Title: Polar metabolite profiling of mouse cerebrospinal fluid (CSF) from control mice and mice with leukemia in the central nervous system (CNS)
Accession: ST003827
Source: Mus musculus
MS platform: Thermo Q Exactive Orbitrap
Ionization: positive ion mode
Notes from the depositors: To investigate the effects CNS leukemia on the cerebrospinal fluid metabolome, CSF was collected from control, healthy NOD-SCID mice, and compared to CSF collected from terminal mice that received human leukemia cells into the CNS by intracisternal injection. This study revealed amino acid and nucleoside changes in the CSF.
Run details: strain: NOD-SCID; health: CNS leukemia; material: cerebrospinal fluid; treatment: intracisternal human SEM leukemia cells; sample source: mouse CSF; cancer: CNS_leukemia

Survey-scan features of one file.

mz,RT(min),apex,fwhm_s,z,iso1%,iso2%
299.086,3.95,3.2e5,9,-,-,-
145.985,3.95,2.3e5,43,-,-,-
276.195,3.95,2.1e5,35,-,-,-
234.097,3.98,1.7e6,106,-,-,-
240.086,3.98,1.5e6,21,-,-,-
214.155,3.98,1.1e6,38,-,-,-
404.118,3.98,1.0e6,32,-,-,-
258.073,3.98,9.7e5,62,-,-,-
475.011,3.98,8.3e5,48,-,-,-
179.081,3.98,8.2e5,46,-,-,-
180.101,3.98,7.3e5,25,-,-,-
566.001,3.98,7.2e5,67,-,-,-
241.149,3.98,6.3e5,33,-,-,-
155.045,3.98,5.7e5,71,-,-,-
189.087,3.98,5.5e5,21,-,-,-
449.967,3.98,5.0e5,54,-,-,-
446.003,3.98,4.4e5,49,-,-,-
362.107,3.98,3.3e5,41,-,-,-
234.133,3.98,3.2e5,32,-,-,-
228.105,3.98,3.1e5,29,-,-,-
275.075,3.98,2.9e5,25,-,-,-
291.174,3.98,2.4e5,44,-,-,-
374.107,3.98,2.3e5,21,-,-,-
480.948,3.98,2.2e5,14,-,-,-
194.117,3.98,2.2e5,57,-,-,-
411.943,3.98,2.2e5,52,-,-,-
172.051,4.00,6.1e5,14,-,-,-
215.066,4.00,5.6e5,57,-,-,-
231.133,4.00,5.5e5,51,-,-,-
257.094,4.00,3.5e5,33,-,-,-
214.107,4.00,2.5e5,24,-,-,-
211.107,4.00,2.1e5,21,-,-,-
160.133,4.03,1.7e6,22,1,10,-
114.055,4.03,1.4e6,27,-,-,-
268.103,4.03,1.0e6,19,-,-,-
257.065,4.03,8.7e5,62,-,-,-
118.050,4.03,5.5e5,35,-,-,-
155.053,4.03,4.8e5,17,-,-,-
172.070,4.03,3.8e5,21,-,-,-
175.082,4.03,3.5e5,11,-,-,-
